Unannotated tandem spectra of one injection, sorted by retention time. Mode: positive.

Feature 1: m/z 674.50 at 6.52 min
strong (>30%): 341.022 429.088 652.335 653.363 654.361 655.357 656.335 658.439 663.254 669.251 669.354 670.324 672.347
medium (5-30%): 659.335

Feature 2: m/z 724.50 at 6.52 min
strong (>30%): 281.014 701.270 703.248 704.355 706.413 707.435 710.461 711.355 714.410 715.274 716.319 719.278 721.356 722.341

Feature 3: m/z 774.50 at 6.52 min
strong (>30%): 750.457 751.450 752.844 758.222 759.218 759.361 760.232 761.209 765.412 766.420
medium (5-30%): 281.009 417.013 758.355 763.335

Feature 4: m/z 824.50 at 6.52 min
strong (>30%): 649.245 734.390 784.416 801.389 801.596 803.436 803.881 804.017 805.275 809.423 810.519 810.859 813.328 821.327

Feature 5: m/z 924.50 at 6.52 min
strong (>30%): 245.066 281.014 901.065 904.434 906.059 906.236 906.542 907.268 910.458 914.793 917.391 918.217 919.403 922.012

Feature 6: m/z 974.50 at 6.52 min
strong (>30%): 871.510 933.390 954.573 956.319 956.450 957.018 959.619 962.460 966.346 968.318 970.442 971.366 972.475 972.605

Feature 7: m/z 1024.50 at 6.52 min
strong (>30%): 1002.828 1008.000 1012.497 1013.140 1016.911 1018.258 1018.934 1020.323
medium (5-30%): 281.021 898.244 932.579 1009.116 1010.472 1017.442

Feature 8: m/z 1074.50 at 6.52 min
strong (>30%): 1048.602 1050.880 1053.989 1054.968 1059.353 1063.195 1070.954
medium (5-30%): 856.235 1021.843 1026.236 1040.154 1066.406 1068.049 1070.044

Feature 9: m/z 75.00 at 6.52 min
strong (>30%): 59.049
medium (5-30%): 53.002 60.044 60.073 61.040 69.042 70.064
weak (<5%): 51.024 55.056 58.067 61.027 65.039 70.044 72.044

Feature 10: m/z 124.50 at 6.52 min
strong (>30%): 58.065 73.063 118.085
medium (5-30%): 59.048 59.072 65.038 70.064 72.079 77.036 79.054 83.047 91.053 108.082 121.029

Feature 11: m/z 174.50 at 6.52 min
strong (>30%): 91.052 115.053 118.063 124.048 135.044 143.071 144.078 146.061 149.023 162.111
medium (5-30%): 73.065 105.069 117.062 120.081

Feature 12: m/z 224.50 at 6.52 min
strong (>30%): 120.080 207.113
medium (5-30%): 103.053 118.065 121.083 131.049 144.080 146.061 149.060 161.108 166.086 188.071 205.159 208.117

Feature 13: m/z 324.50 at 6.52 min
strong (>30%): 303.148 305.123 307.115 321.095
medium (5-30%): 87.044 133.092 136.078 173.081 195.126 219.133 301.139 319.127 321.148 322.109

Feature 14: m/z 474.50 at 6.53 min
strong (>30%): 221.083 341.016 429.088 443.204 445.119 446.119 451.211 453.186 465.189 467.190
medium (5-30%): 147.064 207.032 342.021 452.211

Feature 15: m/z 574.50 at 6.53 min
strong (>30%): 555.216 559.259 561.268 571.234
medium (5-30%): 433.210 551.218 553.209 557.210 557.273 560.266 562.277 563.279 567.231 572.287

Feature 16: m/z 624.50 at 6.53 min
strong (>30%): 355.069 610.186 610.319 611.187 611.295 612.176
medium (5-30%): 221.084 281.051 356.076 357.074 603.290 613.178 614.177 614.376

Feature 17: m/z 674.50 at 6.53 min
strong (>30%): 341.025 429.079 651.359 653.263 653.370 654.365 655.245 655.365 657.293 658.439 661.287 669.330 670.334 672.390

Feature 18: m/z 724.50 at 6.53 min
strong (>30%): 281.008 701.246 701.356 702.337 703.255 704.306 707.370 712.237 712.386 716.344 717.254 717.288 719.162 719.342

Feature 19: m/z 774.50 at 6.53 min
strong (>30%): 750.456 751.442 758.229 759.222 760.222 760.439 763.352 766.421 767.407 768.435
medium (5-30%): 206.979 751.222 760.657 771.469

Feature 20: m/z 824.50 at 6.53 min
strong (>30%): 112.896 355.073 596.543 633.268 801.394 803.448 804.333 804.758 805.154 807.496 808.195 810.441 813.938 822.174

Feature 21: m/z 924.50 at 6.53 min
strong (>30%): 112.894 281.000 890.237 908.238 912.215 914.289 921.314 921.997 922.038
medium (5-30%): 283.001 355.063 541.670 907.263 918.038

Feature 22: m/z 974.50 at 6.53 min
strong (>30%): 114.893 281.004 822.539 951.985 952.227 954.241 955.123 955.507 956.476 957.525 959.378 971.313 972.555 972.606

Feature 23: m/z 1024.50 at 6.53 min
strong (>30%): 112.895 281.012 628.461 912.018 1003.727 1008.944 1010.048 1012.399 1014.624 1019.218 1020.431 1022.451 1022.597 1024.486

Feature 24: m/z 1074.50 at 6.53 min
strong (>30%): 281.012 1058.700 1068.258 1069.476
medium (5-30%): 274.098 958.023 1018.255 1025.969 1060.433 1064.641 1067.795 1067.893 1068.056 1072.651

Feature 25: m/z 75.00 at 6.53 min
strong (>30%): 59.049
medium (5-30%): 53.001 60.047 61.033 65.038 68.052 69.045
weak (<5%): 51.020 57.051 58.064 60.080 60.986 62.024 70.065

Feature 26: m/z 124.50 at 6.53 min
strong (>30%): 58.064 65.038 73.064 118.085
medium (5-30%): 55.053 56.048 59.049 59.072 70.065 72.081 77.038 91.054 107.081 122.092

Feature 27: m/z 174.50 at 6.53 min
strong (>30%): 115.053 117.061 118.064 120.079 124.049 135.042 143.073 144.079 146.058 149.022 157.092 162.112 170.056
medium (5-30%): 119.070

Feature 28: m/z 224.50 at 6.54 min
strong (>30%): 120.082 207.114
medium (5-30%): 79.055 103.055 118.067 121.085 131.050 143.073 144.082 146.062 149.025 161.108 188.071 208.118

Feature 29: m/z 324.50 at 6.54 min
strong (>30%): 87.044 89.060 133.092 136.078 163.097 165.075 199.171 221.116 229.094 305.119 307.115 317.117 319.140 321.095

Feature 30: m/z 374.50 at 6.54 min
strong (>30%): 149.022 266.995 337.150 355.068 356.074 357.067 359.129 361.123 363.142 365.172 371.108 372.109
medium (5-30%): 129.050 327.044

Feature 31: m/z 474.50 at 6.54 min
strong (>30%): 341.019 429.090 445.120 451.214 465.190 467.189
medium (5-30%): 342.017 369.119 443.210 446.117 452.211 453.175 468.187 469.178

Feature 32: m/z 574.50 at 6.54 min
strong (>30%): 557.218 559.268 560.308 561.273 562.273 569.241 572.282
medium (5-30%): 433.208 543.279 555.210 563.285 564.261 571.206 571.259

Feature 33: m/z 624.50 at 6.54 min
strong (>30%): 355.067 610.186 610.319 611.189 611.300 612.181
medium (5-30%): 356.073 606.283 612.300 613.195 614.186 614.346 615.274 617.405

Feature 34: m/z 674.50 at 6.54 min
strong (>30%): 429.086 430.086 650.301 651.237 653.367 654.342 655.356 657.272 658.432 659.427 660.315 669.339 670.335 672.360

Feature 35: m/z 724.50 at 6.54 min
strong (>30%): 631.283 701.254 701.305 702.315 704.366 714.362 715.247 715.340 716.323 716.844 719.311 719.370 720.356 722.408

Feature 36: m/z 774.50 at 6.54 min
strong (>30%): 750.453 751.271 751.453 758.224 759.205 759.315 760.215 761.212 762.221 763.232 766.426 767.427 769.404 770.490

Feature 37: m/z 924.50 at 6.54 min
strong (>30%): 900.871 901.537 905.538 906.266 907.278
medium (5-30%): 810.827 857.741 868.437 900.718 901.914 908.271 910.365 922.041 922.109

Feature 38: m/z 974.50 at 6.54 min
strong (>30%): 245.070 283.011 856.335 953.823 954.424 956.905 958.439 958.754 960.758 966.395 967.339
medium (5-30%): 961.572 964.464 971.186

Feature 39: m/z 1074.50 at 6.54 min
strong (>30%): 281.004 746.388 809.758 851.820 1006.916 1022.246 1026.258 1044.244 1053.406 1054.446 1055.474 1056.435 1068.497 1069.911

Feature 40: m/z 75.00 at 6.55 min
strong (>30%): 59.049
medium (5-30%): 53.002 53.037 55.053 59.874 61.042 69.041 70.064
weak (<5%): 54.000 57.076 60.045 60.079 65.038 72.045

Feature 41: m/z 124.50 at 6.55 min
strong (>30%): 58.066 59.050 73.064 91.055 118.087
medium (5-30%): 55.055 57.070 59.073 65.039 70.066 77.039 93.060 103.053 121.027

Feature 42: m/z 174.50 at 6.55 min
strong (>30%): 91.055 115.054 117.060 118.064 120.077 124.049 135.043 135.102 143.072 146.059 149.022 157.097 162.110 163.037

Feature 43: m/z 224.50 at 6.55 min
strong (>30%): 120.081 207.113
medium (5-30%): 103.055 118.065 121.085 131.049 136.075 144.080 146.060 149.024 161.107 188.071 205.159 208.116

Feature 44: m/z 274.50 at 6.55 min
strong (>30%): 149.024
medium (5-30%): 150.027 163.096 205.088 207.119 261.130
weak (<5%): 89.058 120.080 121.028 131.074 133.086 175.102 239.150 258.111

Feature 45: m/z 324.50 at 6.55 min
strong (>30%): 283.173 305.137 307.111 321.127
medium (5-30%): 133.086 177.109 263.147 279.144 284.177 297.155 301.138 306.122 319.134 322.155

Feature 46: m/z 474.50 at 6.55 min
strong (>30%): 147.067 341.020 429.092 445.125 446.122 451.212 465.200 467.191
medium (5-30%): 207.034 342.024 443.213 447.123 468.201 469.182

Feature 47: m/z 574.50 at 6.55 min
strong (>30%): 557.223 559.254 560.266 561.266 562.268 571.258
medium (5-30%): 281.047 505.305 543.262 551.218 558.238 563.247 569.219 572.272

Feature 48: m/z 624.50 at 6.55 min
strong (>30%): 355.069 610.171 610.320 611.184 611.307
medium (5-30%): 221.083 266.997 281.047 356.067 612.184 612.317 613.183 613.252 614.358

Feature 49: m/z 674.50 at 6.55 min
strong (>30%): 429.088 430.091 653.366 654.357 655.259 655.364 656.348 657.306 658.407 659.266 659.436 669.345 670.336 672.338

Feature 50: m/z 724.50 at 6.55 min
strong (>30%): 654.330 701.251 701.332 702.366 703.256 706.381 707.316 709.383 712.414 712.491 715.271 717.279 719.397 722.410

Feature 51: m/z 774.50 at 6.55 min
strong (>30%): 750.457 758.224 759.242 764.417 766.424 767.419
medium (5-30%): 751.466 755.381 756.383 758.453 762.225 763.383 764.460 765.413

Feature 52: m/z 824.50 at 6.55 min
strong (>30%): 281.007 355.064 803.265 808.440 809.481 810.386 813.327 815.422 816.446 819.298 819.380 821.229 821.487 821.908

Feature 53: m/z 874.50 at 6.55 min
strong (>30%): 646.442 852.774 860.340 860.902 861.514 863.344 864.471
medium (5-30%): 112.894 614.520 730.439 788.607 848.205 859.172 864.778

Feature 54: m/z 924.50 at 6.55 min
strong (>30%): 858.320 885.390 900.409 905.404 906.251 907.281 908.243 908.277 909.259 914.468 915.001 915.926 920.342 922.003

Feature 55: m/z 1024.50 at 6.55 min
strong (>30%): 112.895 283.008 814.394 1002.010 1003.012 1004.354 1008.644 1011.887 1012.296 1018.628 1018.998 1021.470 1022.269 1022.540

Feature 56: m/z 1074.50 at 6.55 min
strong (>30%): 112.893 836.294 1053.547 1053.988 1056.483 1057.429 1057.677 1058.427 1060.710 1064.495 1068.055 1068.276 1068.465 1068.858

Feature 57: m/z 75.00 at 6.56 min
strong (>30%): 59.048
medium (5-30%): 51.022 53.001 53.038 58.030 60.048 61.033 65.034 69.042 72.079
weak (<5%): 50.015 55.054 70.062 73.065

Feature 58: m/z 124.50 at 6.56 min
strong (>30%): 58.066 59.051 73.066 118.087
medium (5-30%): 55.056 59.074 65.039 70.066 72.082 77.040 79.053 91.056 121.027 121.090

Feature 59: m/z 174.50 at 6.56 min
strong (>30%): 70.063 73.064 115.055 117.062 118.063 120.084 124.049 135.044 135.098 143.073 146.060 149.024 157.090 162.112

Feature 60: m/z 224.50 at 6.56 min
strong (>30%): 120.082 207.114
medium (5-30%): 103.055 118.066 121.085 131.051 146.061 149.024 149.060 161.108 166.087 188.073 205.160 208.116

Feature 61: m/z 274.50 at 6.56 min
strong (>30%): 149.022
medium (5-30%): 89.060 133.084 136.060 150.024 163.096 177.111 205.084 207.113 239.146 261.129
weak (<5%): 151.095 195.120 253.128

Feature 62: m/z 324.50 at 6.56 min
strong (>30%): 283.175 305.156 321.130
medium (5-30%): 87.043 89.059 133.084 177.109 251.144 279.142 284.177 297.154 306.160 319.133 322.132

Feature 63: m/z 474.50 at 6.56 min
strong (>30%): 341.020 429.091 445.121 451.216 465.194 467.191
medium (5-30%): 221.085 443.213 446.122 447.119 452.213 453.178 468.187 469.171

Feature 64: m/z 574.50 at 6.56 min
strong (>30%): 557.226 559.253 561.262 571.235
medium (5-30%): 433.208 553.237 555.180 555.211 555.264 558.253 560.242 562.277 569.247 572.274

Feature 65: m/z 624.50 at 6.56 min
strong (>30%): 355.073 610.183 610.317 611.185 611.311 612.184
medium (5-30%): 221.084 356.070 613.176 613.261 614.200 614.351 615.253 616.374

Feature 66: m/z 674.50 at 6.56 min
strong (>30%): 429.091 430.093 634.266 653.368 654.357 655.363 656.357 657.260 658.429 669.360 670.343 671.263 671.341 672.335

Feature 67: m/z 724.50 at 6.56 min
strong (>30%): 701.232 702.340 704.325 706.147 706.353 708.431 709.258 712.449 714.186 714.362 715.291 717.308 720.370
medium (5-30%): 715.364

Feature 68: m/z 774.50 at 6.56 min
strong (>30%): 750.450 751.462 753.497 756.500 758.230 759.250 760.229 761.218 763.220 764.449 765.387 766.437 767.435 769.700

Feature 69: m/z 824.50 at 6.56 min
strong (>30%): 280.997 284.023 357.092 805.364 807.701 809.701 810.368 811.298 819.351 820.183 821.202 822.293 822.514 822.547

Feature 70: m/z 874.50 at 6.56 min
strong (>30%): 112.894 649.246 807.360 850.414 851.371 852.310 853.460 854.252 856.392 859.229 861.483 861.534 864.312 870.447

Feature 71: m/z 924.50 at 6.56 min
strong (>30%): 112.895 904.402 906.270 906.414 912.603 916.442 922.033
medium (5-30%): 281.033 905.581 907.269 910.398 918.393 918.863 919.434

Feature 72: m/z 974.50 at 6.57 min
strong (>30%): 844.342 860.289 878.290 934.434 951.559 952.479 952.520 953.857 960.419 962.031 968.024 968.507 968.643 972.070

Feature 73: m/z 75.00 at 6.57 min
strong (>30%): 59.051
medium (5-30%): 53.002 55.053 60.050 61.041 67.052 69.044 70.064 72.080
weak (<5%): 51.024 53.039 54.000 60.080 65.039

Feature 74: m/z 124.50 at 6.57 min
strong (>30%): 58.066 59.051 118.087
medium (5-30%): 55.055 59.073 65.038 70.066 72.081 73.065 77.039 79.055 91.054 114.092 121.030

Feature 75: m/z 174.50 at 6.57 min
strong (>30%): 115.057 117.066 118.065 120.080 124.050 135.043 135.103 143.074 146.060 149.020 157.096 161.098 162.112 163.039

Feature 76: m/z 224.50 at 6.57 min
strong (>30%): 120.081 207.114
medium (5-30%): 91.055 103.055 118.066 121.084 131.050 146.061 149.060 161.108 166.086 188.071 205.160 208.116

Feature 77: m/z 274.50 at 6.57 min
strong (>30%): 89.058 133.085 149.022
medium (5-30%): 136.062 150.026 177.112 195.120 205.086 207.114 221.137 239.147 253.137 261.138
weak (<5%): 87.042

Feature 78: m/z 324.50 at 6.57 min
strong (>30%): 283.176 297.155 305.157 321.131
medium (5-30%): 89.060 103.039 133.086 177.113 251.149 284.179 298.160 306.163 319.139 322.136

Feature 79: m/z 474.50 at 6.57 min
strong (>30%): 341.018 429.089 443.214 445.123 451.211 453.175 465.192 467.189
medium (5-30%): 221.084 342.014 446.122 459.174 468.190 469.180

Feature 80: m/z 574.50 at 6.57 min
strong (>30%): 557.238 559.249 561.274 571.230
medium (5-30%): 505.305 543.253 555.238 556.205 560.288 562.278 564.277 565.227 567.198 569.237

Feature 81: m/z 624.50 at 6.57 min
strong (>30%): 355.075 610.189 610.320 611.185 611.294 612.179
medium (5-30%): 221.084 357.073 613.173 613.248 614.206 614.350 615.246 616.373

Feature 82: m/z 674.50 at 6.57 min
strong (>30%): 341.021 355.070 429.085 653.363 654.366 655.352 656.349 657.283 659.307 669.339 670.336 671.258 671.341 672.343

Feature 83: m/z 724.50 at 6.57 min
strong (>30%): 462.656 701.282 702.282 704.265 705.276 706.422 707.261 713.262 715.308 717.248 719.278 719.371 721.894 722.353

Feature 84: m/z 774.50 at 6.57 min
strong (>30%): 750.453 751.456 752.462 755.427 758.214 759.213 760.238 763.418 766.422 767.295 767.418 769.438 770.492 772.367

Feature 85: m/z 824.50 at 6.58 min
strong (>30%): 112.893 114.891 355.063 716.445 726.429 730.423 732.460 800.293 804.253 807.404 808.340 810.513 813.245 819.259

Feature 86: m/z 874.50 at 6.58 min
strong (>30%): 112.895 245.067 820.372 835.722 838.304 851.530 855.528 858.443 861.486 862.299 865.400 868.398 868.752 872.437

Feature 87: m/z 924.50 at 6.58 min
strong (>30%): 528.298 901.824 904.426 907.337 909.230 912.816 915.527 922.012 922.467
medium (5-30%): 903.704 906.256 914.442 917.223 918.264

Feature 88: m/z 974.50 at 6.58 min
strong (>30%): 112.897 206.985 820.968 826.569 848.163 937.115 956.441 956.524 962.416 964.130 964.498 967.523 970.455 972.585

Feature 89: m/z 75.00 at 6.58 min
strong (>30%): 59.048
medium (5-30%): 53.000 53.038 60.052 61.034 69.043 72.079
weak (<5%): 51.024 55.053 56.049 58.062 58.875 67.053 71.046

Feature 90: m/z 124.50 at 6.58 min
strong (>30%): 58.066 59.050 65.040 70.066 73.065 114.091 118.088
medium (5-30%): 55.056 59.074 72.081 77.040 79.055 91.055 121.030

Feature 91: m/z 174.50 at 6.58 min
strong (>30%): 73.064 91.053 117.063 118.064 120.079 124.050 135.041 143.074 146.060 149.022 157.095 162.113 163.037 163.122

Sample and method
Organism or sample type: Homo sapiens
MS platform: TripleTOF 5600+
Material: serum
Clinical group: NASH with hepatocellular carcinoma
Method: SWATH positive mode
Project: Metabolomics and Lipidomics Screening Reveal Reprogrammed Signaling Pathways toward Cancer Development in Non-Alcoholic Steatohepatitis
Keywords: NASH, HCC, Cancer, Metabolomics
